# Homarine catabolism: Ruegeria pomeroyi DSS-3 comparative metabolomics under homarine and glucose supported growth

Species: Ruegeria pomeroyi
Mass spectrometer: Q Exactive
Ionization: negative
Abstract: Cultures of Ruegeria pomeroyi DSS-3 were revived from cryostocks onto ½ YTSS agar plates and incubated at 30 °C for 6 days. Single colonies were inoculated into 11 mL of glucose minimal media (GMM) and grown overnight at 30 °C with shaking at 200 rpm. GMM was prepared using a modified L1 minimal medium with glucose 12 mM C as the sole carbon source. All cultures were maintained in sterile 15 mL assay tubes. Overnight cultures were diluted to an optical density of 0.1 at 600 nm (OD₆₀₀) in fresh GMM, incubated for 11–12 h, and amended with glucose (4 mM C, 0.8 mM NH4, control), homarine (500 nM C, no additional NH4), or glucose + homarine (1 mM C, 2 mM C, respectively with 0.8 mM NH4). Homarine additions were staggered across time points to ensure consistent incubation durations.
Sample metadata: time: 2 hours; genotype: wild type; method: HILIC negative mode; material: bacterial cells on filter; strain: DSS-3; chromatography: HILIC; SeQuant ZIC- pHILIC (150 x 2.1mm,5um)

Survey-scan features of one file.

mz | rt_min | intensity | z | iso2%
153.0659 | 21.88 | 3.6e4 | - | -
219.0883 | 21.89 | 5.1e4 | - | -
148.0618 | 21.89 | 3.6e4 | - | -
146.0238 | 21.91 | 4.7e4 | - | -
157.0861 | 21.91 | 3.3e4 | - | -
61.0257 | 21.92 | 5.0e4 | - | -
116.9583 | 21.92 | 3.5e4 | - | -
92.0129 | 21.94 | 4.0e4 | - | -
88.0027 | 21.99 | 1.3e5 | - | -
225.0890 | 21.99 | 6.1e4 | - | -
207.0882 | 21.99 | 5.5e4 | - | -
126.0185 | 21.99 | 5.1e4 | - | -
218.0679 | 21.99 | 4.5e4 | - | -
146.0350 | 22.00 | 1.2e5 | - | -
61.0042 | 22.00 | 5.2e4 | - | -
284.2677 | 22.00 | 3.7e4 | - | -
172.0508 | 22.02 | 4.7e4 | - | -
96.0190 | 22.02 | 4.0e4 | - | -
96.9836 | 22.02 | 4.0e4 | - | -
61.0166 | 22.05 | 1.7e5 | - | -
68.9944 | 22.05 | 4.6e4 | - | -
132.0192 | 22.06 | 6.0e4 | - | -
61.0071 | 22.06 | 4.5e4 | - | -
80.9639 | 22.08 | 3.8e5 | - | -
79.0289 | 22.08 | 4.3e4 | - | -
93.0275 | 22.08 | 3.3e4 | - | -
61.1149 | 22.10 | 1.5e5 | - | -
227.2709 | 22.10 | 4.8e4 | - | -
174.9736 | 22.10 | 3.8e4 | - | -
71.0124 | 22.10 | 3.6e4 | - | -
214.0809 | 22.11 | 7.7e4 | - | -
158.0714 | 22.11 | 5.5e4 | - | -
118.0399 | 22.13 | 3.2e5 | - | -
107.0432 | 22.13 | 2.9e5 | - | -
82.0398 | 22.13 | 2.8e5 | - | -
111.0551 | 22.13 | 2.2e5 | - | -
140.0454 | 22.13 | 1.6e5 | - | -
135.0553 | 22.13 | 1.3e5 | - | -
141.0295 | 22.13 | 9.1e4 | - | -
94.0398 | 22.13 | 8.1e4 | - | -
119.0351 | 22.13 | 4.8e4 | - | -
93.0445 | 22.13 | 4.8e4 | - | -
180.0407 | 22.13 | 4.7e4 | - | -
167.0566 | 22.13 | 4.6e4 | - | -
143.0353 | 22.13 | 4.3e4 | - | -
243.0998 | 22.13 | 4.2e4 | - | -
255.1000 | 22.13 | 3.8e4 | - | -
84.9894 | 22.13 | 3.4e4 | - | -
115.0025 | 22.13 | 3.3e4 | - | -
248.9732 | 22.14 | 3.9e4 | - | -
221.0674 | 22.16 | 4.1e4 | - | -
147.0554 | 22.16 | 3.6e4 | - | -
94.9918 | 22.19 | 3.4e5 | - | -
214.9332 | 22.19 | 3.8e4 | - | -
61.0367 | 22.19 | 3.7e4 | - | -
173.9566 | 22.19 | 3.5e4 | - | -
191.9751 | 22.19 | 3.4e4 | - | -
61.0165 | 22.21 | 1.9e5 | - | -
102.0184 | 22.22 | 3.5e4 | - | -
199.0619 | 22.24 | 5.0e4 | - | -
192.9716 | 22.24 | 3.8e4 | - | -
246.9297 | 22.25 | 4.2e4 | - | -
156.0405 | 22.25 | 3.4e4 | - | -
180.9573 | 22.27 | 1.0e5 | - | -
96.9836 | 22.27 | 5.3e4 | - | -
132.0386 | 22.27 | 3.7e4 | - | -
121.0589 | 22.27 | 3.6e4 | - | -
144.9745 | 22.27 | 3.6e4 | - | -
183.0668 | 22.29 | 5.1e4 | - | -
153.0660 | 22.30 | 3.7e4 | - | -
61.0167 | 22.32 | 2.3e5 | - | -
241.0840 | 22.32 | 3.6e4 | - | -
82.0479 | 22.34 | 3.6e4 | - | -
61.0168 | 22.35 | 3.1e5 | - | -
222.9145 | 22.35 | 3.6e4 | - | -
125.0709 | 22.35 | 3.6e4 | - | -
237.1243 | 22.35 | 3.5e4 | - | -
194.0564 | 22.37 | 3.4e4 | - | -
111.0188 | 22.38 | 2.1e5 | - | -
61.0080 | 22.40 | 4.9e4 | - | -
255.0998 | 22.41 | 4.0e4 | - | -
61.0184 | 22.43 | 7.0e4 | - | -
214.0807 | 22.48 | 7.4e4 | - | -
230.0679 | 22.50 | 3.9e4 | - | -
214.9332 | 22.51 | 3.9e4 | - | -
96.9684 | 22.53 | 1.7e5 | - | -
61.0357 | 22.53 | 9.1e4 | - | -
225.0890 | 22.53 | 5.9e4 | - | -
227.2669 | 22.53 | 5.5e4 | - | -
69.0162 | 22.53 | 5.1e4 | - | -
188.0935 | 22.53 | 3.7e4 | - | -
246.9296 | 22.53 | 3.5e4 | - | -
61.0169 | 22.54 | 1.8e5 | - | -
123.0299 | 22.56 | 5.3e4 | - | -
119.0351 | 22.56 | 5.2e4 | - | -
230.1044 | 22.56 | 4.4e4 | - | -
219.0883 | 22.56 | 4.4e4 | - | -
178.0727 | 22.56 | 3.8e4 | - | -
88.0391 | 22.56 | 3.4e4 | - | -
138.0297 | 22.57 | 1.5e5 | - | -
